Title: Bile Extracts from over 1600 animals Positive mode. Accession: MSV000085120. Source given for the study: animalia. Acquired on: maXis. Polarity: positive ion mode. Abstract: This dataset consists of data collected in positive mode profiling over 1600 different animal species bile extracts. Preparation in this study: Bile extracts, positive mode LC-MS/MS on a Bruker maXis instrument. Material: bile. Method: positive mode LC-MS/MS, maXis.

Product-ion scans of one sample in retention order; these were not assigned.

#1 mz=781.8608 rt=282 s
productMz = { 184.0744, 342.0400, 370.0280, 371.0304, 398.8643, 426.8910, 427.9005, 528.0496 };
abundance = { 21, 4, 100, 15, 4, 33, 5, 4 };

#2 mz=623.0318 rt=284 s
productMz = { 393.9695, 413.9769, 415.9732, 455.9879, 475.9955, 477.9902, 540.0070, 541.0078, 558.0170, 623.0321 };
abundance = { 22, 14, 16, 22, 24, 39, 100, 13, 35, 96 };

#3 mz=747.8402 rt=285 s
productMz = { 191.0925, 247.9579, 290.0042, 317.9966, 319.0027, 339.2649, 444.9024, 464.2799, 465.2860, 482.2893 };
abundance = { 8, 13, 8, 67, 9, 10, 50, 100, 27, 8 };

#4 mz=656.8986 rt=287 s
productMz = { 341.9984, 344.0141, 368.0127, 386.0243, 387.0333, 398.8626, 426.8894, 427.8985, 470.9178, 471.9155 };
abundance = { 14, 49, 35, 56, 12, 36, 30, 19, 100, 14 };

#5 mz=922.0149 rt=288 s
productMz = { 470.2863, 471.1877, 471.2896, 472.2955, 922.0112 };
abundance = { 100, 3, 59, 13, 33 };

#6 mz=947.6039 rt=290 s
productMz = { 309.2549, 355.2604, 373.2715, 421.2296, 430.2956, 448.3049, 449.3081, 450.3075, 464.2812, 465.2805 };
abundance = { 11, 21, 10, 8, 16, 100, 29, 6, 17, 6 };

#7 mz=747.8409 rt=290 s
productMz = { 191.0961, 231.9631, 247.9558, 317.9976, 319.0019, 349.1154, 398.8593, 426.8914, 444.9002, 602.9231 };
abundance = { 8, 13, 14, 100, 20, 9, 9, 9, 30, 36 };

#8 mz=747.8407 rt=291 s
productMz = { 231.9629, 247.9576, 300.9951, 317.9978, 319.0008, 398.8605, 426.8923, 427.8977, 444.9036, 602.9227 };
abundance = { 12, 12, 18, 100, 17, 38, 38, 12, 21, 34 };

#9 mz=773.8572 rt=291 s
productMz = { 299.9929, 370.0292, 371.0308, 398.8597, 421.2332, 426.8912, 427.8975 };
abundance = { 4, 100, 15, 5, 3, 31, 5 };

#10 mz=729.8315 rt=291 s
productMz = { 272.9651, 300.9948, 317.9987, 327.9787, 330.0000, 353.9982, 398.8599, 426.8907, 427.8994, 602.9295 };
abundance = { 20, 44, 64, 26, 12, 24, 100, 73, 36, 15 };

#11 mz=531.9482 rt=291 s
productMz = { 174.0879, 232.9687, 244.1376, 272.9585, 282.9859, 300.9962, 398.8533, 399.3267, 427.8993, 428.9018 };
abundance = { 5, 8, 7, 7, 7, 11, 6, 15, 100, 15 };

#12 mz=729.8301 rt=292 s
productMz = { 272.9642, 300.9951, 317.9983, 327.9817, 329.9962, 353.9971, 398.8602, 426.8916, 427.8976, 602.9276 };
abundance = { 25, 37, 45, 25, 11, 19, 100, 62, 30, 11 };

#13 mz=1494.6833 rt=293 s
productMz = { 426.8930, 427.8951, 444.9033, 571.8076, 584.9156, 602.9243, 603.9280, 620.9368, 729.8307, 730.8342 };
abundance = { 92, 16, 16, 35, 13, 100, 18, 13, 91, 19 };

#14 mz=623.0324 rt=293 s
productMz = { 331.9531, 393.9713, 413.9737, 415.9727, 455.9867, 475.9961, 477.9883, 540.0059, 558.0183, 623.0323 };
abundance = { 13, 20, 15, 12, 18, 24, 40, 100, 33, 84 };

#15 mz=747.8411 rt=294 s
productMz = { 272.9650, 300.9948, 317.9978, 319.0012, 327.9818, 353.9978, 398.8607, 426.8912, 427.8973, 602.9246 };
abundance = { 18, 39, 100, 16, 16, 14, 97, 100, 35, 32 };

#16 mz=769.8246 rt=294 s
productMz = { 217.0321, 317.9978, 370.0287, 398.8612, 426.8893, 427.8999, 443.9021, 689.8131, 751.8111, 769.8245 };
abundance = { 13, 16, 16, 31, 18, 7, 10, 17, 25, 100 };

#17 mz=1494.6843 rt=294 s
productMz = { 317.9980, 426.8920, 427.8972, 571.8095, 584.9143, 602.9254, 603.9285, 620.9364, 729.8303, 730.8329 };
abundance = { 6, 59, 10, 7, 9, 100, 18, 21, 83, 17 };

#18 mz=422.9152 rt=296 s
productMz = { 146.9828, 203.0457, 221.0506, 272.9587, 300.9940, 321.0809, 321.1460, 322.1428, 398.8552, 421.2283 };
abundance = { 41, 11, 21, 5, 4, 7, 61, 12, 9, 100 };

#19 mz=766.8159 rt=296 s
productMz = { 300.9950, 317.9960, 398.8632, 426.8888, 427.8986, 602.9261, 603.9327, 620.9263, 729.8333, 751.8062 };
abundance = { 25, 49, 32, 100, 28, 61, 17, 26, 15, 14 };

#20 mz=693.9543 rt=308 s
productMz = { 339.2675, 414.2976, 415.3019, 432.3068, 450.3196, 469.2950, 488.2689, 489.2725, 506.2771, 507.2825 };
abundance = { 9, 100, 29, 16, 8, 10, 36, 12, 32, 12 };

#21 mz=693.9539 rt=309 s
productMz = { 339.2650, 414.2343, 414.2983, 415.2989, 432.3031, 488.2720, 489.2682, 506.2410, 506.2760, 507.2860 };
abundance = { 14, 11, 100, 31, 15, 40, 11, 15, 37, 13 };

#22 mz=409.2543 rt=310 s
productMz = { 129.0764, 147.1166, 184.0699, 295.1535, 318.9963, 337.2594, 339.2708, 406.3216, 407.2375, 409.2522 };
abundance = { 4, 4, 4, 8, 6, 8, 6, 4, 5, 100 };

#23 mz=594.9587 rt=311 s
productMz = { 338.9939, 380.9999, 408.0295, 409.0337, 426.0476, 427.9004, 450.0424, 451.0496, 468.0576, 469.0557 };
abundance = { 18, 19, 44, 13, 17, 29, 100, 19, 55, 12 };

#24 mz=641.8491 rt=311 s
productMz = { 370.0278, 371.0322, 398.8611, 426.8906, 427.8967 };
abundance = { 100, 18, 11, 38, 5 };

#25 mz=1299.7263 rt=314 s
productMz = { 370.0284, 371.0317, 426.8921, 496.9335, 497.9359, 623.8387, 641.8490, 642.8523, 663.8323, 664.8353 };
abundance = { 81, 14, 10, 26, 4, 5, 33, 6, 100, 7 };

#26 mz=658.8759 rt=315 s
productMz = { 370.0280, 371.0322, 398.8598, 426.8909, 427.8958 };
abundance = { 100, 16, 7, 35, 5 };

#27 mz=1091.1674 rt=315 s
productMz = { 339.2664, 370.0282, 371.0322, 414.2983, 415.3015, 426.8905, 432.3083, 433.3114, 450.3203, 496.9337 };
abundance = { 9, 40, 7, 100, 31, 8, 17, 5, 6, 6 };

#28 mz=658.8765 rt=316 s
productMz = { 370.0279, 371.0321, 398.8613, 426.8908, 427.8927 };
abundance = { 100, 17, 7, 39, 4 };

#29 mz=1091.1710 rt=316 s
productMz = { 339.2674, 370.0287, 371.0311, 414.2993, 415.3027, 426.8929, 432.3073, 433.3147, 450.3231, 496.9337 };
abundance = { 10, 63, 9, 100, 34, 9, 16, 6, 5, 7 };

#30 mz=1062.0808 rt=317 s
productMz = { 321.1458, 399.2516, 400.2580, 421.2325, 422.2346, 663.8339, 664.8470 };
abundance = { 7, 4, 3, 100, 21, 29, 5 };

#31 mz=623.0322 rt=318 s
productMz = { 331.9553, 393.9702, 413.9763, 415.9758, 455.9882, 475.9928, 477.9877, 540.0065, 558.0181, 623.0323 };
abundance = { 11, 20, 15, 16, 15, 20, 38, 100, 30, 88 };

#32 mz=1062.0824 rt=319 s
productMz = { 321.1435, 421.2293, 422.2344, 423.2328, 663.8351, 664.8255 };
abundance = { 10, 100, 22, 5, 26, 4 };

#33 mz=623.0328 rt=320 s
productMz = { 331.9502, 393.9657, 413.9726, 415.9686, 455.9829, 475.9925, 477.9899, 540.0053, 558.0136, 623.0298 };
abundance = { 12, 22, 11, 13, 18, 22, 41, 100, 25, 89 };

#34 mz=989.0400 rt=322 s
productMz = { 348.1219, 348.1896, 349.1933, 351.2118, 370.0205, 472.3045, 506.3380, 663.7413, 663.8325, 664.8343 };
abundance = { 7, 49, 12, 13, 17, 15, 7, 13, 100, 16 };

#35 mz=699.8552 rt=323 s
productMz = { 370.0286, 371.0315, 398.8607, 426.8921, 427.8956 };
abundance = { 100, 16, 8, 30, 4 };

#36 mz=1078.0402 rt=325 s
productMz = { 434.3505, 437.1935, 438.1970, 439.2006, 663.8351 };
abundance = { 4, 100, 26, 3, 15 };

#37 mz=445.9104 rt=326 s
productMz = { 106.0653, 147.1015, 163.0632, 231.9605, 232.9696, 233.9712, 245.9758, 272.9662, 319.0059, 320.0020 };
abundance = { 20, 5, 5, 18, 100, 7, 4, 7, 34, 4 };

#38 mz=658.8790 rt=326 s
productMz = { 370.0284, 371.0327, 398.8632, 426.8900, 427.8964 };
abundance = { 100, 17, 8, 32, 4 };

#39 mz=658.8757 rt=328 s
productMz = { 370.0282, 371.0352, 384.0476, 398.8556, 426.8929, 427.8957 };
abundance = { 100, 16, 3, 9, 39, 6 };

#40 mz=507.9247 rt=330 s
productMz = { 148.0075, 149.1306, 165.0873, 175.1445, 184.0763, 234.1407, 300.1487, 476.2680, 506.2776, 507.9224 };
abundance = { 9, 6, 5, 7, 6, 10, 5, 5, 5, 100 };

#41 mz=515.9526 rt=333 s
productMz = { 104.1091, 125.0003, 126.0200, 184.0730, 398.8619, 427.9022, 428.9120, 457.2139, 457.2396, 464.2721 };
abundance = { 21, 8, 8, 92, 11, 100, 12, 8, 8, 10 };

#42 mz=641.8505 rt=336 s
productMz = { 271.9524, 342.0229, 370.0290, 371.0292, 398.8604, 426.8920, 427.8895 };
abundance = { 3, 3, 100, 21, 17, 42, 7 };

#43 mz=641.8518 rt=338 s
productMz = { 165.0886, 271.9568, 342.0251, 370.0286, 371.0316, 388.0384, 398.8616, 426.8935, 427.8853 };
abundance = { 10, 4, 3, 100, 12, 3, 10, 40, 6 };

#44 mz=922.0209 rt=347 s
productMz = { 113.1014, 233.2236, 261.2169, 317.9984, 353.2706, 444.9082, 472.3076, 473.3264, 677.9789, 922.0223 };
abundance = { 5, 10, 16, 5, 15, 9, 19, 5, 6, 100 };

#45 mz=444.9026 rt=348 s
productMz = { 148.0757, 163.0983, 176.0690, 191.0937, 231.9611, 247.9568, 248.9608, 317.9966, 357.8555, 358.8593 };
abundance = { 9, 12, 15, 10, 78, 100, 14, 48, 13, 9 };

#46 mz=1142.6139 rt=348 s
productMz = { 191.0934, 247.9563, 317.9977, 319.0011, 444.9016, 445.9059, 571.8065, 572.8099 };
abundance = { 4, 4, 41, 6, 100, 14, 36, 4 };

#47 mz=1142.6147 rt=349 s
productMz = { 191.0939, 247.9568, 290.0034, 317.9977, 319.0011, 444.9022, 445.9061, 571.8068, 572.8099 };
abundance = { 4, 4, 4, 43, 5, 100, 14, 34, 4 };

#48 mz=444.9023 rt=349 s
productMz = { 163.1001, 176.0690, 191.0939, 219.9632, 231.9608, 232.9658, 247.9561, 317.9973, 357.8567, 358.8621 };
abundance = { 15, 15, 16, 13, 69, 8, 100, 51, 18, 11 };

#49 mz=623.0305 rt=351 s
productMz = { 331.9541, 393.9691, 413.9781, 415.9757, 455.9875, 475.9928, 477.9880, 540.0078, 558.0172, 623.0344 };
abundance = { 16, 28, 15, 16, 21, 23, 43, 99, 30, 100 };

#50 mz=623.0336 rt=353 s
productMz = { 393.9712, 413.9744, 415.9739, 455.9902, 475.9943, 477.9887, 540.0056, 541.0104, 558.0171, 623.0334 };
abundance = { 25, 14, 13, 18, 21, 36, 100, 13, 27, 79 };

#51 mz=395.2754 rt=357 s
productMz = { 142.1155, 160.0870, 172.1314, 199.0709, 300.2686, 321.9296, 326.1432, 393.2031, 393.2528, 395.2704 };
abundance = { 7, 8, 8, 7, 6, 6, 6, 13, 12, 100 };

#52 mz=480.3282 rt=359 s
productMz = { 131.0865, 161.1282, 169.0445, 178.1052, 200.0886, 280.9900, 339.2490, 462.3117, 464.2945, 480.3261 };
abundance = { 3, 4, 6, 15, 4, 4, 3, 9, 3, 100 };

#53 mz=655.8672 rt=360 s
productMz = { 184.0728, 369.9835, 370.0298, 371.0248, 398.8346, 398.8662, 421.2295, 426.8955, 427.8897, 622.0327 };
abundance = { 9, 19, 100, 8, 7, 7, 6, 32, 8, 17 };

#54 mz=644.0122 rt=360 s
productMz = { 370.0267, 371.0376, 398.8610, 426.8911, 427.9001 };
abundance = { 100, 16, 13, 31, 4 };

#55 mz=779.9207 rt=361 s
productMz = { 146.9811, 184.0709, 421.2269, 577.5317, 599.4940, 663.8295, 761.9084, 762.9118, 777.9091, 779.9201 };
abundance = { 41, 100, 22, 14, 20, 18, 59, 22, 21, 32 };

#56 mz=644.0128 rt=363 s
productMz = { 271.9561, 271.9944, 370.0274, 371.0289, 388.0443, 398.8622, 426.8194, 426.8947, 427.8914, 642.4109 };
abundance = { 5, 8, 100, 17, 9, 14, 6, 60, 6, 7 };

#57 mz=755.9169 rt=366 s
productMz = { 184.0723, 185.0765, 370.0266, 371.0306, 398.8600, 426.8958, 456.3219 };
abundance = { 100, 4, 72, 16, 3, 21, 5 };

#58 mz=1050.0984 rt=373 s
productMz = { 370.0260, 409.2571, 410.2574, 663.6599, 663.7373, 663.8336, 664.8243, 1050.1111 };
abundance = { 5, 13, 4, 4, 7, 100, 14, 41 };

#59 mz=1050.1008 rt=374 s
productMz = { 184.0706, 370.0184, 409.2073, 409.2529, 410.2600, 421.2361, 663.6409, 663.8286, 664.8276, 1050.1049 };
abundance = { 3, 4, 5, 18, 6, 4, 3, 100, 17, 26 };

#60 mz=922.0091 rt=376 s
productMz = { 146.9770, 184.0754, 186.0677, 204.0843, 288.0395, 422.2186, 473.3205, 537.9319, 625.4681, 749.4618 };
abundance = { 62, 74, 44, 100, 46, 74, 47, 42, 44, 48 };

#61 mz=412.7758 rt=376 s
productMz = { 119.0878, 121.0973, 163.0147, 201.1627, 319.2085, 337.2072, 338.2138, 339.1990, 355.2065, 359.2490 };
abundance = { 9, 9, 28, 10, 10, 100, 10, 8, 9, 11 };

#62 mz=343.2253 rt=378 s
productMz = { 105.0603, 175.1023, 176.0374, 176.1446, 202.1042, 221.2327, 233.0338, 283.2617, 284.2641, 327.0605 };
abundance = { 4, 4, 4, 4, 6, 4, 6, 100, 10, 16 };

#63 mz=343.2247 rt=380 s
productMz = { 168.9645, 251.0193, 251.0464, 283.2634, 284.2720, 285.2654, 301.1483, 327.0510, 327.0772, 341.2747 };
abundance = { 6, 8, 7, 100, 14, 7, 10, 8, 8, 7 };

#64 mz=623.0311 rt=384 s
productMz = { 331.9526, 393.9683, 415.9701, 455.9836, 475.9887, 477.9845, 540.0066, 541.0081, 558.0159, 623.0308 };
abundance = { 13, 26, 16, 22, 23, 44, 100, 13, 32, 95 };

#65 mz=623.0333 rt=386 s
productMz = { 331.9533, 393.9699, 413.9758, 415.9704, 455.9853, 475.9930, 477.9908, 540.0038, 558.0182, 623.0295 };
abundance = { 14, 27, 18, 17, 21, 23, 35, 100, 39, 84 };

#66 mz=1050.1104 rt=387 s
productMz = { 184.0787, 407.2369, 409.2460, 410.2667, 663.8359, 664.8267, 808.5779, 1048.0321, 1048.0977, 1050.1067 };
abundance = { 4, 5, 12, 5, 100, 12, 6, 11, 17, 50 };

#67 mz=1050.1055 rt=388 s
productMz = { 407.2353, 409.1561, 409.2548, 410.2522, 663.6715, 663.8345, 664.8335, 1048.1046, 1050.1013 };
abundance = { 4, 3, 15, 4, 5, 100, 17, 21, 46 };

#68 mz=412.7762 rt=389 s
productMz = { 163.0161, 184.0723, 319.1929, 337.2028, 338.2061, 339.2191, 341.2072, 355.2158, 357.2281, 360.2567 };
abundance = { 10, 18, 15, 100, 26, 20, 10, 14, 9, 10 };

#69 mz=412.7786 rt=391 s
productMz = { 105.0719, 163.0142, 184.0737, 319.1752, 337.2018, 338.2137, 339.2219, 355.2180, 359.2489, 360.2195 };
abundance = { 10, 9, 12, 18, 100, 12, 15, 20, 18, 9 };

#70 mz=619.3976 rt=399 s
productMz = { 331.9535, 393.9664, 413.9726, 415.9756, 455.9843, 475.9876, 477.9915, 540.0073, 558.0152, 619.4028 };
abundance = { 13, 19, 10, 9, 18, 14, 33, 100, 28, 92 };

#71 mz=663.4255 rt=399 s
productMz = { 155.0159, 184.0759, 196.1218, 236.0007, 313.2545, 316.1748, 421.2400, 605.4207, 606.4267, 663.4258 };
abundance = { 4, 11, 4, 4, 5, 5, 4, 9, 6, 100 };

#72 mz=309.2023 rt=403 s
productMz = { 111.1240, 121.1001, 149.0267, 166.1596, 173.0339, 210.1425, 219.2049, 221.1564, 222.1544, 309.1985 };
abundance = { 5, 7, 8, 5, 6, 6, 6, 6, 7, 100 };

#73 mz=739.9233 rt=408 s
productMz = { 184.0347, 184.0719, 370.0275, 371.0361, 372.0387, 398.8600, 421.2256, 426.8923, 427.8948 };
abundance = { 6, 14, 100, 19, 4, 8, 7, 31, 8 };

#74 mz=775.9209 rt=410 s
productMz = { 184.0726, 185.0762, 421.2323, 775.9255 };
abundance = { 100, 8, 4, 47 };

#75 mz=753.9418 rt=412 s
productMz = { 146.9790, 184.0735, 185.0778, 370.0281, 371.0372, 377.2159, 377.2659, 401.2661, 402.2677, 426.8981 };
abundance = { 4, 100, 5, 30, 4, 5, 19, 68, 13, 6 };

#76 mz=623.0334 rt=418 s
productMz = { 290.2088, 413.9765, 455.9851, 475.9941, 477.9920, 540.0052, 558.0177, 620.4866, 621.4899, 623.0332 };
abundance = { 16, 17, 22, 27, 33, 100, 28, 29, 19, 89 };

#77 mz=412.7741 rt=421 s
productMz = { 125.0011, 163.0154, 184.0713, 216.9812, 319.1953, 320.1953, 337.2019, 339.2261, 355.2112, 357.2351 };
abundance = { 16, 15, 21, 10, 14, 11, 100, 11, 15, 10 };

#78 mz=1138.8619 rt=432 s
productMz = { 146.9808, 625.5158, 723.5010, 749.5095, 750.5187, 782.5668, 783.5742, 808.5787, 809.5845, 810.5960 };
abundance = { 17, 17, 9, 28, 13, 33, 21, 100, 65, 22 };

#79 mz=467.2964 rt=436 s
productMz = { 155.0258, 209.1317, 295.2058, 313.2243, 313.2708, 314.2552, 320.2315, 337.2589, 413.2382, 467.2936 };
abundance = { 2, 3, 2, 2, 11, 5, 2, 3, 2, 100 };

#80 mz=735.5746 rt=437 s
productMz = { 184.0728, 185.0761, 379.2791, 380.2833, 381.2837 };
abundance = { 63, 5, 100, 25, 4 };

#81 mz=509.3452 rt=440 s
productMz = { 124.9991, 151.0570, 184.0757, 196.0909, 197.0844, 313.2677, 337.2104, 506.3527, 507.3308, 509.3463 };
abundance = { 6, 7, 7, 9, 15, 8, 7, 7, 17, 100 };

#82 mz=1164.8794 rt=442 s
productMz = { 146.9817, 625.5067, 626.5209, 749.5071, 750.5154, 751.5165, 808.5819, 809.5883, 810.5949, 811.5941 };
abundance = { 9, 11, 5, 26, 12, 7, 100, 49, 22, 5 };

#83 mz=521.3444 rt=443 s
productMz = { 184.0751, 210.1110, 211.0976, 265.0991, 311.2558, 313.2648, 314.2733, 339.2834, 519.3267, 521.3416 };
abundance = { 7, 48, 9, 3, 3, 4, 3, 5, 7, 100 };

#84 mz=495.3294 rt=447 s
productMz = { 183.0645, 184.0258, 184.0645, 184.0829, 227.1228, 239.0938, 313.2802, 479.3378, 493.3139, 495.3278 };
abundance = { 14, 3, 4, 6, 6, 4, 6, 4, 9, 100 };

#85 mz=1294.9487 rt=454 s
productMz = { 625.5184, 749.5066, 750.5148, 808.5829, 809.5850, 810.5914, 811.6028 };
abundance = { 3, 12, 5, 100, 48, 18, 4 };

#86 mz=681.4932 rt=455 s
productMz = { 313.2764, 314.2803, 367.2090, 369.2269, 423.2203, 425.2422, 678.4619, 679.3228, 679.4709, 681.4888 };
abundance = { 10, 3, 8, 14, 3, 4, 5, 3, 54, 100 };

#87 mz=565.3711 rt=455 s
productMz = { 135.1198, 184.0742, 219.0608, 237.1254, 252.1147, 275.0947, 531.3041, 531.3333, 563.3386, 565.3732 };
abundance = { 5, 9, 11, 6, 8, 14, 10, 16, 15, 100 };

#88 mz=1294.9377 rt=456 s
productMz = { 625.5175, 749.5087, 750.5179, 808.5819, 809.5854, 810.5920, 811.5955 };
abundance = { 3, 13, 6, 100, 51, 20, 3 };

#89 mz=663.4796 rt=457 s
productMz = { 311.2265, 311.2621, 313.2663, 335.2205, 353.2289, 354.2298, 409.2574, 410.2628, 661.4661, 663.4802 };
abundance = { 3, 3, 2, 3, 22, 3, 13, 3, 7, 100 };

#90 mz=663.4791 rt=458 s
productMz = { 184.0749, 311.2589, 313.2759, 353.2281, 354.2368, 409.2571, 410.2553, 660.4524, 661.4631, 663.4787 };
abundance = { 1, 1, 1, 9, 2, 5, 2, 1, 7, 100 };

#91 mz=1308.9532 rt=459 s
productMz = { 625.5139, 749.5084, 750.5097, 808.5809, 809.5851, 810.5907, 811.5952 };
abundance = { 3, 10, 5, 100, 49, 19, 4 };

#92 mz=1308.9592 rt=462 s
productMz = { 184.0724, 625.5066, 749.5092, 750.5168, 808.5839, 809.5869, 810.5905, 811.5977 };
abundance = { 7, 4, 11, 5, 100, 48, 20, 5 };

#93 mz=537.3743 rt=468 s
productMz = { 109.1010, 181.1225, 223.0956, 225.1043, 281.1338, 313.2735, 339.2340, 535.2748, 535.3569, 537.3768 };
abundance = { 7, 7, 5, 11, 5, 16, 4, 7, 52, 100 };

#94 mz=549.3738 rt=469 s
productMz = { 109.0913, 184.0536, 211.0940, 235.0976, 267.1160, 339.2869, 379.2839, 546.3559, 547.3586, 549.3761 };
abundance = { 2, 2, 10, 2, 4, 7, 2, 2, 10, 100 };

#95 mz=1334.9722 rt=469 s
productMz = { 184.0713, 749.5118, 750.5165, 782.5608, 808.5819, 809.5853, 810.5900, 811.5946 };
abundance = { 5, 10, 4, 4, 100, 50, 18, 5 };

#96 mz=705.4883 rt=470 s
productMz = { 184.0733, 185.0766, 313.2676, 367.2072, 393.2207, 394.2266, 563.5343, 702.4461, 703.4775, 705.4892 };
abundance = { 100, 6, 7, 4, 12, 4, 13, 5, 20, 76 };

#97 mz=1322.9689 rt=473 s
productMz = { 184.0734, 749.5067, 750.5031, 796.5790, 797.5796, 808.5834, 809.5872, 810.5909, 811.5977 };
abundance = { 3, 11, 4, 7, 4, 100, 52, 19, 5 };

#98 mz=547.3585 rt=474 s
productMz = { 211.0932, 235.0931, 236.0896, 237.1068, 238.1440, 291.1181, 293.1367, 313.2714, 545.3391, 547.3599 };
abundance = { 2, 17, 3, 6, 5, 4, 3, 4, 2, 100 };

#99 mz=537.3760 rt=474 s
productMz = { 184.0742, 197.0738, 211.0874, 281.1364, 313.2666, 327.2926, 535.2651, 535.3278, 535.3841, 537.3735 };
abundance = { 6, 6, 6, 8, 9, 7, 8, 10, 7, 100 };

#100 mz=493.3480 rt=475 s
productMz = { 113.0421, 159.0705, 165.0842, 181.0821, 182.0888, 184.0703, 237.0993, 313.2738, 314.2726, 493.3443 };
abundance = { 7, 6, 6, 8, 7, 7, 7, 18, 7, 100 };

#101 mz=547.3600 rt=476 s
productMz = { 210.1113, 235.0939, 237.1113, 238.1372, 269.1522, 291.1067, 293.1288, 544.4234, 545.3463, 547.3580 };
abundance = { 8, 18, 16, 7, 6, 7, 7, 7, 8, 100 };

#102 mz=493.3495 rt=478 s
productMz = { 119.0891, 180.0739, 181.0490, 181.0823, 237.1033, 313.2312, 313.2728, 314.2766, 491.3356, 493.3461 };
abundance = { 2, 3, 2, 17, 5, 2, 20, 2, 3, 100 };

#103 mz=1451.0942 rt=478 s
productMz = { 749.5107, 806.5651, 808.5807, 809.5853, 810.5891, 811.5985 };
abundance = { 5, 3, 100, 48, 20, 5 };

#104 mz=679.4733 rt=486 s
productMz = { 313.2715, 365.1993, 367.1704, 367.2078, 368.2175, 421.2272, 663.4661, 676.4632, 677.4590, 679.4768 };
abundance = { 5, 5, 5, 15, 4, 5, 5, 9, 33, 100 };

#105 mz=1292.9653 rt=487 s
productMz = { 184.0735, 749.5126, 750.5112, 808.5826, 809.5839, 810.5925, 811.5976 };
abundance = { 3, 14, 6, 100, 49, 20, 5 };

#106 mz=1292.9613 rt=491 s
productMz = { 184.0715, 749.5113, 750.5070, 782.5685, 783.5707, 796.5876, 808.5865, 809.5897, 810.5529, 810.5977 };
abundance = { 29, 17, 7, 31, 15, 14, 100, 47, 14, 24 };

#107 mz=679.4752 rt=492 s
productMz = { 313.2778, 367.2057, 423.2360, 507.3692, 565.3608, 567.3830, 661.4531, 676.4406, 677.4590, 679.4813 };
abundance = { 7, 13, 5, 7, 4, 5, 8, 6, 26, 100 };

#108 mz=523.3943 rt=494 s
productMz = { 108.0865, 166.1234, 183.1071, 184.0725, 239.1235, 313.2711, 341.2979, 507.4061, 521.3778, 523.3951 };
abundance = { 3, 4, 3, 6, 4, 4, 4, 3, 20, 100 };

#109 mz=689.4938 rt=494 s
productMz = { 184.0730, 339.2927, 351.1975, 353.2205, 354.2343, 377.2254, 407.2491, 686.4540, 687.4816, 689.4971 };
abundance = { 5, 4, 7, 6, 4, 6, 4, 5, 27, 100 };

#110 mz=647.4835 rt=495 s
productMz = { 140.0661, 278.2103, 313.2748, 317.1932, 335.2219, 391.2154, 391.2478, 644.4509, 645.4634, 647.4854 };
abundance = { 3, 3, 7, 3, 8, 3, 5, 11, 25, 100 };

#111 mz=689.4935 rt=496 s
productMz = { 184.0675, 351.2122, 353.2238, 375.2120, 377.2333, 409.2535, 421.2312, 686.4572, 687.4790, 689.4927 };
abundance = { 10, 7, 15, 4, 6, 4, 5, 5, 35, 100 };

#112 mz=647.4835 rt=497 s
productMz = { 293.2104, 313.2729, 314.2748, 333.2073, 335.2213, 391.2398, 393.2491, 644.4445, 645.4525, 647.4817 };
abundance = { 2, 4, 2, 3, 12, 6, 2, 11, 25, 100 };

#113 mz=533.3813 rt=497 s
productMz = { 147.1112, 189.1153, 193.1228, 219.0980, 221.1167, 222.1211, 313.2741, 314.2656, 531.3608, 533.3794 };
abundance = { 6, 6, 7, 21, 13, 9, 6, 7, 78, 100 };

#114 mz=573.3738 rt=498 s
productMz = { 127.1038, 235.0954, 261.0626, 261.1112, 262.1146, 313.2730, 317.1365, 318.1369, 507.3442, 573.3753 };
abundance = { 2, 7, 2, 18, 7, 3, 7, 2, 3, 100 };

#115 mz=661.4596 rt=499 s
productMz = { 313.2708, 347.1805, 349.1929, 351.2097, 352.2180, 353.2288, 405.2238, 407.2354, 659.4518, 661.4639 };
abundance = { 12, 7, 14, 28, 5, 9, 6, 8, 47, 100 };

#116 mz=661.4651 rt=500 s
productMz = { 313.2761, 347.1775, 349.1978, 351.2119, 353.2331, 405.2100, 407.2369, 645.4748, 659.4548, 661.4622 };
abundance = { 8, 4, 10, 22, 7, 4, 7, 4, 45, 100 };

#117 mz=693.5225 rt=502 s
productMz = { 184.0726, 341.2988, 351.2139, 353.2256, 354.2326, 409.2540, 410.2539, 690.4911, 691.5080, 693.5249 };
abundance = { 2, 2, 1, 14, 4, 8, 1, 5, 31, 100 };

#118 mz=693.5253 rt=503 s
productMz = { 341.3013, 353.2276, 354.2343, 379.2495, 409.2537, 410.2601, 535.3793, 690.4940, 691.5117, 693.5249 };
abundance = { 2, 9, 2, 1, 5, 1, 1, 3, 17, 100 };
